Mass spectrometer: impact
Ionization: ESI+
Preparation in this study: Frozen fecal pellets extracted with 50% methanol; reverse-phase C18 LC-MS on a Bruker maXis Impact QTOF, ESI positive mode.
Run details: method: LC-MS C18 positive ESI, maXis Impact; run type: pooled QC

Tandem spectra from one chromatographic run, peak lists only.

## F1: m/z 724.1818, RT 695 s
Dominant (over 50%): 389.2547	409.2717	438.2910	447.2958	467.3120	496.3330	505.3355	525.3530	563.3787	621.4202	679.4609	720.8285	721.1641	721.4970. Intermediate (10 to 50%): 117.0970	175.1376	186.1296	380.2494	409.7709	438.7901	467.8140	496.8355	525.8553	554.3743	680.4672	706.1536	706.4873	721.8311.

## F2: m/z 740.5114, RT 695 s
Dominant (over 50%): 740.5109. Minor (up to 10%): 117.0974	175.1382	380.2489	389.2558	402.2625	409.2705	431.2820	433.2774	438.2929	438.7942	447.2958	460.3054	467.3137	489.3257	491.3224	496.3314	496.8324	505.3359	518.3462	525.3546	547.3671	607.4031	621.4200	665.4479	679.4600	723.4877	737.5044.

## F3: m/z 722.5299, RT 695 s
Dominant (over 50%): 117.0975	175.1385	380.2502	389.2540	409.2698	438.2917	447.2958	467.3121	496.3327	505.3376	525.3516	563.3782	621.4193	679.4622	720.8282. Intermediate (10 to 50%): 186.1301	233.1799	351.2304	371.2447	380.7508	409.7710	438.7948	467.8138	496.8366	525.8561	554.3742	583.3953	680.4653.

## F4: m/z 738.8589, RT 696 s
Dominant (over 50%): 117.0973	175.1374	373.2416	375.2385	380.2503	389.2549	402.2603	409.2716	431.2849	433.2819	438.2913	447.2949	460.3028	460.8070	467.3134	489.3226	491.3227	496.3327	505.3374	518.3455	547.3649	563.3772	621.4200	665.4481	679.4609	723.4879	736.7434	736.9955.

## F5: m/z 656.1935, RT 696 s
Dominant (over 50%): 656.1935. Minor (up to 10%): 99.0857	117.0972	391.2308	395.2591	403.2517	417.2636	424.2766	439.2850	446.2864	447.2910	461.2869	468.3081	504.3329	518.3472	519.3411	526.3577	540.3613	554.3705	555.3615	562.3712	563.3733	577.3852	598.4042	652.6847	652.9399	653.1963	653.4371.

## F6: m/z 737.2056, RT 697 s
Dominant (over 50%): 117.0970	175.1389	380.2520	389.2547	402.2630	409.2717	431.2830	433.2801	438.2917	447.2947	460.3026	467.3108	467.8146	489.3262	491.3209	496.3342	505.3370	518.3483	525.3555	547.3674	563.3829	621.4208	665.4460	679.4621	723.4870. Intermediate (10 to 50%): 375.2400	576.3909	607.4050.

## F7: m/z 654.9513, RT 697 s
Dominant (over 50%): 117.0986	652.4378	652.6913	652.9413. Intermediate (10 to 50%): 158.0992	175.1376	226.9561	388.2484	424.7777	453.2962	475.3076	482.3187	489.3233	496.3365	497.8223	505.3282	533.3499	540.3620	548.3609	555.3630	555.8575	569.3827	577.3843	621.4094	651.4434	651.7800	652.1143	653.1915.

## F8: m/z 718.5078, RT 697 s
Dominant (over 50%): 117.0973	175.1387	380.2502	389.2542	409.2702	438.2923	447.2964	467.3131	496.3330	505.3384	525.3536	563.3808	621.4193	679.4633. Intermediate (10 to 50%): 99.0878	115.0825	157.1283	186.1285	233.1802	313.2019	331.2124	351.2278	409.7734	467.8159	554.3739	583.3958	714.9778	715.2303.

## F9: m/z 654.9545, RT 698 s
Dominant (over 50%): 652.4407	652.6890	652.9385. Intermediate (10 to 50%): 117.0987	226.9573	351.2277	389.2414	395.2539	409.7729	417.2742	419.2677	431.2773	432.2757	439.2797	446.2834	447.2938	467.8096	468.3036	475.3098	475.8148	477.3083	482.8158	497.3256	505.3365	540.3562	651.4236	651.7784	653.1948.

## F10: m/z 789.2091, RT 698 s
Dominant (over 50%): 789.2097. Minor (up to 10%): 117.0975	175.1400	380.2464	388.2485	389.2533	417.2663	438.2900	446.2847	447.2941	467.3157	475.3120	504.3308	504.8328	505.3392	533.3526	533.8538	562.3715	620.4091	679.4628	695.4582	737.5066	740.1818	740.5106	740.8440	753.4926	785.5236	786.0217.

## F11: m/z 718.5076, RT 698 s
Dominant (over 50%): 117.0978	175.1377	389.2546	409.2735	438.2910	447.2972	467.3129	496.3320	505.3377	525.3551	563.3780	621.4185	679.4631	714.9849. Intermediate (10 to 50%): 87.0513	99.0874	115.0818	157.1285	186.1306	215.1522	233.1806	313.2038	331.2145	380.2499	467.8128	496.8382	554.3760	715.2298.

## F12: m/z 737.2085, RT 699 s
Dominant (over 50%): 117.0973	175.1392	380.2514	389.2546	402.2643	409.2708	431.2846	433.2820	438.2923	447.2963	460.3071	467.3143	467.8141	489.3288	496.3337	505.3393	518.3455	525.3534	547.3663	549.3629	563.3809	621.4186	665.4481	679.4612	723.4904. Intermediate (10 to 50%): 186.1304	373.2430	438.7938.

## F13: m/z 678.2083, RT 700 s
Dominant (over 50%): 678.2057. Minor (up to 10%): 117.0965	158.9690	380.2503	409.2670	409.7742	438.2947	447.2968	460.3051	467.3084	467.8117	475.3094	496.3297	505.3305	525.3568	525.8569	547.3700	548.3574	554.3707	555.3697	563.3785	583.3981	612.4117	621.4209	675.4541	675.9517	676.4634.

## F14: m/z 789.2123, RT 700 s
Dominant (over 50%): 789.2104. Minor (up to 10%): 99.0868	117.0974	157.1275	186.1293	233.1801	380.2476	388.2473	389.2527	409.2744	417.2695	446.2896	447.2957	475.3107	496.3316	504.3291	505.3333	525.3570	533.3513	562.3785	562.8787	621.4200	679.4605	725.5066	737.5054	740.1766	740.5119	786.0175.

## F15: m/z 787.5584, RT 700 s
Dominant (over 50%): 117.0977	157.1288	409.2726	417.2653	438.2954	447.2973	475.3070	475.8077	496.3345	504.3325	505.3400	620.4141	679.4632	737.5083	740.5106	784.5361	785.5184. Intermediate (10 to 50%): 175.1383	388.2446	467.3133	504.8350	525.3532	533.3511	562.3749	725.8293	740.1729	753.5072	784.2025.

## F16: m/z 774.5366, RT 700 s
Dominant (over 50%): 774.5354. Intermediate (10 to 50%): 725.8350. Minor (up to 10%): 117.0980	175.1385	395.2525	409.2711	409.7733	419.2678	424.2778	438.2905	447.2944	453.2952	467.3165	482.3149	496.3321	511.3369	525.3532	540.3613	554.3767	569.3801	598.4014	621.4182	679.4603	725.4999	726.1713	737.5034	754.8522	755.1879.

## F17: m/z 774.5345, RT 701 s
Dominant (over 50%): 774.5349. Intermediate (10 to 50%): 725.8362. Minor (up to 10%): 117.0975	175.1378	233.1783	395.2570	409.2715	419.2688	424.2794	438.2934	447.2954	453.2988	467.3173	467.8160	482.3181	482.8207	511.3399	511.8398	525.3518	540.3589	569.3821	679.4625	709.4788	725.5021	726.1692	726.5071	737.5056	755.1910.

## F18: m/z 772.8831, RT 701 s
Dominant (over 50%): 117.0974	453.2983	482.3174	725.5007	725.8367	726.1688	769.5286	769.8593. Intermediate (10 to 50%): 157.1282	186.1298	226.9558	233.1795	409.2714	424.2760	438.2910	447.2961	482.8193	496.3355	511.3371	525.3506	540.3560	598.4031	621.4165	679.4621	737.5085	767.5157	770.1959	770.5334.

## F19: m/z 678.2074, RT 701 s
Dominant (over 50%): 678.2053. Minor (up to 10%): 87.0518	117.0969	175.1406	233.1788	375.2381	380.2480	389.2569	404.2459	409.2736	438.2913	447.3032	460.3106	467.3178	489.3300	496.3325	518.3383	553.3209	554.3811	563.3771	583.4016	583.9005	605.4059	607.3884	665.4216	675.4512	675.9575.

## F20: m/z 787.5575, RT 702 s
Dominant (over 50%): 117.0972	175.1398	409.2710	417.2706	438.2917	446.2869	467.3127	504.3336	591.3906	679.4630	737.5015	740.5129	786.0251. Intermediate (10 to 50%): 157.1281	186.1331	233.1787	388.2478	389.2571	447.2942	463.2867	475.3058	496.3337	505.3373	525.3545	563.3820	621.4178	740.1740	784.2008.

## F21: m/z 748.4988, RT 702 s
Dominant (over 50%): 725.5014	725.8359	726.1696	745.1849. Intermediate (10 to 50%): 726.5063	726.8411	744.8468	745.5190	745.8494. Minor (up to 10%): 117.0982	727.1705	746.1858	746.5175.

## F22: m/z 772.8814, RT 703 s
Dominant (over 50%): 99.0867	117.0980	175.1393	424.2756	453.2934	467.3109	482.3159	511.3358	725.5020	725.8362	726.1707	726.5080	767.5073	769.5261	769.8640	770.1931. Intermediate (10 to 50%): 233.1786	409.2705	438.2891	447.2945	453.8013	496.3317	525.3505	540.3610	651.4314	679.4618	737.5019	770.5298.

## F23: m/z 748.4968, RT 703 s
Dominant (over 50%): 725.5011	725.8350	726.1692	744.8433	745.1815	745.5156. Intermediate (10 to 50%): 726.5034	726.8402	745.8499	746.1841. Minor (up to 10%): 703.9666	727.1743	746.5137.

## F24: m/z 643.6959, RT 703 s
Dominant (over 50%): 640.4120	640.9154	641.4265. Intermediate (10 to 50%): 175.1376	389.2540	409.2684	424.2773	431.2782	438.2889	438.7908	439.2719	453.3005	460.3058	467.3165	468.3047	482.3170	496.3307	504.3307	512.3179	518.3447	547.3685	570.3757	576.3843	584.3879	591.3813	613.9061	641.6815	641.9143.

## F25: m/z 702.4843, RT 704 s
Dominant (over 50%): 226.9559	698.9580	699.4584	699.9662	700.2146	700.4634. Intermediate (10 to 50%): 117.0966	175.1376	233.1790	380.2502	409.2681	438.2906	447.2972	467.3167	490.3216	496.3350	505.3347	525.3542	554.3787	563.3771	577.3818	583.3980	583.8976	621.4111	679.4625	681.9633	700.7237	702.4787.

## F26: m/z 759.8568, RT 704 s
Dominant (over 50%): 759.8561. Intermediate (10 to 50%): 740.1788	740.5093. Minor (up to 10%): 157.1253	175.1389	186.1292	375.2357	389.2499	409.2692	409.7726	431.2776	433.2762	438.2911	460.3018	467.3076	467.8083	489.3225	489.8267	491.3171	496.3322	518.3436	525.3515	547.3599	621.4201	679.4634	740.8405	756.4958	757.0063.

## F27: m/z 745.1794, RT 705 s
Dominant (over 50%): 725.4985	725.8346	745.1772. Intermediate (10 to 50%): 726.1697	726.5020	726.8377	741.5087. Minor (up to 10%): 87.0511	117.0970	175.1359	186.1291	380.2474	389.2537	409.2723	438.2897	447.2940	467.3103	496.3351	496.8333	525.3520	563.3757	621.4195	679.4582	725.7496	737.5015	738.5126	741.1780	741.8442.

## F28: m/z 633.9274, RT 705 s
Dominant (over 50%): 633.9263. Intermediate (10 to 50%): 158.9700	226.9557	631.3994. Minor (up to 10%): 90.9836	133.0908	361.2279	362.9266	409.2750	410.2630	431.2714	461.2938	467.3118	469.3035	475.3079	482.3234	496.3264	497.3287	504.3202	511.8341	518.3465	554.3676	583.3923	584.8849	630.6739	630.9246	631.1801	632.4115.

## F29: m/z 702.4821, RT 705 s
Dominant (over 50%): 226.9532	698.9515	699.4604	700.4708	702.4777. Intermediate (10 to 50%): 99.0881	117.0977	158.9694	380.2499	381.2379	389.2541	409.2669	424.7688	467.3122	467.8157	496.3333	497.3251	525.3493	525.8520	526.3489	563.3809	583.3851	621.4254	679.4591	699.7095	699.9578	700.2156	700.7238.

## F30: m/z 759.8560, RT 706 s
Dominant (over 50%): 759.8574. Minor (up to 10%): 117.0980	175.1394	389.2562	402.2636	409.2705	431.2838	433.2817	438.2932	438.7931	447.2924	460.3064	467.3109	489.3223	489.8286	496.3305	505.3365	518.3463	518.8447	525.3577	554.3744	665.4415	737.5030	740.1791	740.5053	740.8448	756.4977	757.5112.

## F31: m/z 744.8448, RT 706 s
Dominant (over 50%): 725.8347	744.8458. Intermediate (10 to 50%): 725.5005	726.1689	726.5005	741.1787	741.5120. Minor (up to 10%): 87.0512	117.0973	186.1298	380.2488	389.2552	409.2703	438.2910	438.7944	447.2964	467.3128	496.3293	505.3387	525.3546	554.3727	563.3774	621.4203	679.4629	726.8323	737.5040	740.8417	741.8495.

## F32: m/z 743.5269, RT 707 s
Dominant (over 50%): 740.1746	740.5098	740.8441. Intermediate (10 to 50%): 725.4989	725.8335	741.1807	741.5132. Minor (up to 10%): 389.2528	409.2662	438.2905	447.2960	467.3118	496.3318	505.3357	679.4594	726.1677	737.5051	741.8463.

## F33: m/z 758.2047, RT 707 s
Dominant (over 50%): 431.2828	460.3053	489.3259	754.8516	755.1897	755.5157	755.8546	756.4919. Intermediate (10 to 50%): 117.0974	175.1396	233.1790	380.2489	402.2624	409.2737	438.2906	447.2981	467.3107	467.8127	496.3362	505.3383	547.3672	554.3782	563.3809	621.4193	679.4637	723.4848	737.5031	740.5101.

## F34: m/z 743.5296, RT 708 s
Dominant (over 50%): 740.1760	740.5107	740.8450. Intermediate (10 to 50%): 467.3115	725.5013	725.8349	726.1697	741.1799	741.5146. Minor (up to 10%): 87.0515	117.0969	186.1300	380.2497	389.2556	409.2733	438.2931	447.2960	467.8127	496.3325	505.3360	525.3560	554.3759	563.3792	621.4210	679.4646	726.5003	737.5056	741.8482.

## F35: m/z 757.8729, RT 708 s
Dominant (over 50%): 117.0969	175.1377	373.2424	375.2386	389.2562	409.2681	431.2810	433.2807	438.2906	447.2992	460.3063	467.3130	489.3262	489.8271	496.3316	505.3386	518.3495	518.8462	547.3648	563.3769	621.4226	679.4633	723.4847	737.4985	740.1838	754.8508	755.1908	755.5217.

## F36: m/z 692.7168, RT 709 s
Dominant (over 50%): 692.7166. Minor (up to 10%): 87.0515	115.0826	117.0973	175.1380	380.2502	389.2500	409.2667	424.2801	438.2925	439.2818	447.2962	467.3103	468.3114	496.3258	496.8374	504.3281	525.3524	526.3487	540.3589	547.3543	554.3729	563.3779	612.4148	613.4076	689.2151	689.4543	689.7294.

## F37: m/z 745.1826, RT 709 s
Dominant (over 50%): 745.1820. Intermediate (10 to 50%): 725.5012	725.8357	726.1682. Minor (up to 10%): 117.0985	175.1390	186.1284	380.2502	389.2562	409.2717	409.7733	438.2919	438.7947	447.2967	467.3121	467.8134	496.3335	496.8373	505.3402	525.3553	525.8582	554.3748	563.3784	583.3970	621.4217	679.4626	726.5036	737.5048.

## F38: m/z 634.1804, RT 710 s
Dominant (over 50%): 634.1804. Intermediate (10 to 50%): 226.9565	631.4030. Minor (up to 10%): 90.9855	133.0921	158.9728	374.2350	380.2514	417.2671	431.2819	460.2990	461.2973	468.3118	489.8152	490.3220	496.3342	513.3520	525.3494	525.8517	547.3653	554.3744	577.8751	583.8957	630.6811	632.4103.

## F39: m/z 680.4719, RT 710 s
Dominant (over 50%): 677.4120	678.2076	678.4136	678.4604	680.4679. Intermediate (10 to 50%): 117.0984	175.1388	380.2530	388.2567	395.2564	410.2627	433.2736	446.2922	453.3032	467.3056	475.3148	525.3516	525.8572	533.3480	563.3802	583.4041	621.4219	677.2140	677.7099	677.9567	678.1212	678.7083	678.9587.

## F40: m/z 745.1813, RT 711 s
Dominant (over 50%): 745.1823. Intermediate (10 to 50%): 438.2901. Minor (up to 10%): 117.0976	186.1291	233.1793	380.2488	389.2534	409.2704	409.7711	438.7919	447.2946	467.3106	467.8140	496.3330	496.8333	505.3388	525.3531	525.8547	554.3719	554.8759	563.3787	621.4196	679.4611	725.4996	725.8346	726.1677	737.5014	738.5068.

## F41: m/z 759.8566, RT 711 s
Dominant (over 50%): 759.8572. Minor (up to 10%): 117.0966	175.1408	186.1294	380.2512	389.2517	402.2643	409.2733	431.2819	433.2782	438.2899	447.2953	460.3045	467.3146	467.8127	489.3243	489.8248	496.3333	518.3464	525.3534	547.3682	576.3860	621.4243	665.4434	679.4539	723.4916	737.5052	756.4982.

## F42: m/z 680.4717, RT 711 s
Dominant (over 50%): 677.4106	677.9575	678.1993	678.4227	678.4542	680.4718. Intermediate (10 to 50%): 117.0981	175.1384	380.2465	388.2486	409.2726	410.2599	438.2925	446.2871	447.3033	460.3068	475.3034	496.3318	497.3246	504.3264	525.3468	554.3742	562.3692	577.3770	628.4199	677.2113	677.7250	678.7065.

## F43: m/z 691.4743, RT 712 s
Dominant (over 50%): 496.3318	689.2093	689.4528	691.4750. Intermediate (10 to 50%): 89.0663	115.0812	117.0979	133.0920	157.1285	373.2392	380.7518	389.2539	409.2740	438.2919	438.7961	447.2864	460.3063	467.3089	490.3205	511.3263	525.3485	563.3838	614.4006	670.4626	670.9529	679.4583	688.9573	689.7110.

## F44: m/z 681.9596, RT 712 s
Dominant (over 50%): 681.9595. Intermediate (10 to 50%): 678.4553. Minor (up to 10%): 87.0520	89.0680	99.0883	117.0972	144.0837	410.2631	417.2620	438.7909	446.2881	447.2914	467.3157	475.3069	482.3136	496.3319	497.3216	504.3253	511.3336	525.3534	526.3441	533.3524	562.3687	583.3948	598.9051	599.8928	678.7020	679.4550.

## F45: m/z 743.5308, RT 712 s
Dominant (over 50%): 438.2914	467.3125	496.3332	525.3526	679.4617	737.5027	740.1794	740.5082	740.8444. Intermediate (10 to 50%): 117.0969	175.1377	380.2500	389.2556	409.2712	438.7928	447.2962	467.8135	496.8371	505.3384	525.8544	554.3745	563.3776	583.3965	621.4229	725.4984	725.8362	738.5054	741.1742.

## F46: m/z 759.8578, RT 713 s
Dominant (over 50%): 759.8580. Minor (up to 10%): 117.0977	175.1390	373.2396	380.2520	389.2544	402.2637	409.2677	431.2840	431.7862	433.2809	438.2908	438.7927	447.2936	460.3050	467.3112	489.3262	489.8247	496.3332	496.8342	505.3358	518.3483	547.3649	563.3748	665.4439	679.4620	723.4931	737.5065.

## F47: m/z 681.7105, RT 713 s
Dominant (over 50%): 681.7086. Minor (up to 10%): 87.0518	99.0867	117.0978	380.2505	391.2389	409.2704	417.2743	424.2773	446.2941	447.2982	467.3169	482.3161	496.3318	504.3288	511.3380	525.3527	554.3712	562.3723	563.3752	570.3696	583.8975	612.4244	667.4340	678.2005	678.4185	678.7066	679.4513.

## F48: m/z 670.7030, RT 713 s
Dominant (over 50%): 670.7031. Intermediate (10 to 50%): 667.1998	667.4497	667.7009. Minor (up to 10%): 87.0505	151.0909	226.9556	374.2346	388.2439	403.2454	410.2659	424.2827	425.2673	447.2871	453.3033	482.3182	490.3163	497.3305	504.3289	540.3557	540.8625	548.3477	583.3920	642.9280	667.1042	667.7814	667.9471	668.2015.

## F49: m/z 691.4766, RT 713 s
Dominant (over 50%): 670.9560	689.4504	691.4754. Intermediate (10 to 50%): 175.1395	371.2405	409.2702	438.2921	438.7917	447.2881	467.3119	489.3258	496.3288	496.8311	505.3265	525.3522	526.3474	554.3749	554.8837	555.3715	577.3813	612.4274	642.4232	670.6941	671.1995	671.4498	688.4682	688.9487	689.2122.

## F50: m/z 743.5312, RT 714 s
Dominant (over 50%): 380.2484	389.2548	409.2708	438.2906	447.2958	467.3118	496.3345	505.3382	525.3558	554.3744	563.3777	621.4197	679.4617	737.5060	740.5057. Intermediate (10 to 50%): 117.0972	175.1384	186.1287	233.1811	409.7721	438.7940	496.8361	525.8583	583.3970	725.4994	740.1785	740.2447	740.8444.

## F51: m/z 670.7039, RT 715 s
Dominant (over 50%): 670.7048. Intermediate (10 to 50%): 667.2015	667.4481. Minor (up to 10%): 89.0682	117.0992	381.2397	389.2520	424.2766	431.2839	438.2898	446.2872	453.2964	460.3063	467.3164	468.2977	482.3090	489.3253	490.3210	496.3354	504.3365	525.3524	533.3596	554.3727	555.8652	563.3724	642.4232	667.7042	668.4438.
